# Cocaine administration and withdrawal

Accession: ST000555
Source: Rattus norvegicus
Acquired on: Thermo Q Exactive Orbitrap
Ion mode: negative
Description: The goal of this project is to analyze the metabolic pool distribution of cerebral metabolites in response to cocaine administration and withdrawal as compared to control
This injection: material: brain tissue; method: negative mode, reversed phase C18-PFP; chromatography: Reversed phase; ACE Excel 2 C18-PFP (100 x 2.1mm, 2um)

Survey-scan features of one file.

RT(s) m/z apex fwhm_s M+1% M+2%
175 757.9 8.9e3 4 - -
175 961.0 8.7e3 3 51 -
175 831.2 8.6e3 3 - -
175 781.9 8.2e3 2 - -
175 979.7 8.2e3 5 - -
175 958.7 7.8e3 6 54 -
175 908.4 7.7e3 5 - -
175 834.5 7.6e3 2 - -
175 774.2 7.2e3 6 - -
175 804.0 6.9e3 2 - -
175 852.9 6.7e3 4 40 -
175 679.3 6.5e3 3 - -
175 964.0 6.4e3 4 - -
175 957.8 6.4e3 2 - -
175 682.3 6.2e3 5 - -
175 783.1 2.1e4 3 59 -
175 731.6 1.8e4 4 44 -
175 920.2 1.1e4 2 55 -
175 679.9 8.0e3 3 - -
175 585.3 7.5e3 4 - -
175 941.9 6.8e3 6 - -
175 756.1 6.6e3 5 - -
175 466.1 5.4e3 2 - -
175 607.9 3.9e4 2 40 8
175 371.2 3.7e4 3 25 -
175 900.1 3.5e4 2 37 20
175 491.0 2.0e4 2 51 -
175 605.2 1.2e4 3 - -
175 922.1 9.4e3 2 - -
175 952.2 6.8e3 4 - -
175 269.6 6.8e3 3 - -
175 990.9 6.0e3 5 - -
176 338.2 2.6e4 2 - -
176 270.1 1.7e4 6 - -
176 732.1 1.4e4 3 54 -
176 884.4 9.1e3 4 - -
176 734.0 8.9e3 3 - -
176 628.3 6.7e3 2 - -
176 731.2 6.0e3 4 - -
176 620.3 1.1e4 2 - -
176 272.1 7.3e3 5 29 -
176 193.0 7.0e3 2 - -
177 747.2 1.8e4 4 63 -
177 690.6 1.0e4 3 39 -
177 788.1 9.8e3 3 - -
177 458.1 9.3e3 4 - -
177 384.0 8.3e3 4 - -
177 785.1 7.3e3 7 - -
177 791.2 6.3e3 4 - -
177 787.2 6.2e3 4 - -
177 457.9 7.2e3 4 - -
178 382.0 2.0e4 4 23 -
178 601.8 1.1e4 3 - -
178 604.0 1.0e4 2 - -
178 767.0 1.0e4 3 45 -
178 765.0 9.7e3 3 48 -
178 559.2 9.5e3 2 27 -
178 302.2 7.3e3 2 - -
178 781.4 9.0e3 2 62 -
179 737.9 3.1e4 2 - -
179 759.3 1.0e4 3 - -
179 760.3 9.9e3 3 - -
179 735.0 9.5e3 4 - -
179 758.1 8.1e3 4 - -
179 642.4 8.1e3 3 61 -
179 810.2 5.6e3 3 43 -
180 773.0 3.4e4 2 47 -
180 750.2 2.5e4 2 - -
180 775.2 2.1e4 2 45 27
180 271.1 1.9e4 2 - -
180 241.1 1.5e4 4 - -
180 776.8 1.0e4 4 - -
180 789.6 9.5e3 3 - -
180 849.2 7.1e3 3 54 -
180 504.2 6.8e3 3 40 -
180 816.0 6.5e3 3 - -
180 848.4 5.7e3 4 - -
180 287.1 1.9e4 2 - -
180 808.4 8.6e3 3 - -
180 789.0 8.1e3 4 - -
180 242.2 8.0e3 2 - -
180 815.7 7.5e3 2 - -
180 411.2 5.5e3 3 - -
180 377.2 2.4e4 2 24 -
180 374.3 1.8e4 3 - -
180 397.2 1.5e4 3 - -
180 338.2 1.2e4 3 - -
180 602.9 1.1e4 2 - -
180 770.5 1.1e4 3 44 -
180 762.7 7.9e3 1 - -
180 748.1 7.4e3 4 - -
180 797.2 5.8e3 1 - -
181 227.1 1.2e4 2 15 -
181 795.2 8.7e3 3 - -
181 700.8 8.3e3 3 49 -
181 354.2 7.8e3 3 - -
181 770.0 6.5e3 4 - -
181 790.4 5.7e3 5 - -
181 253.2 1.6e4 2 - -
181 372.1 1.4e4 2 - -
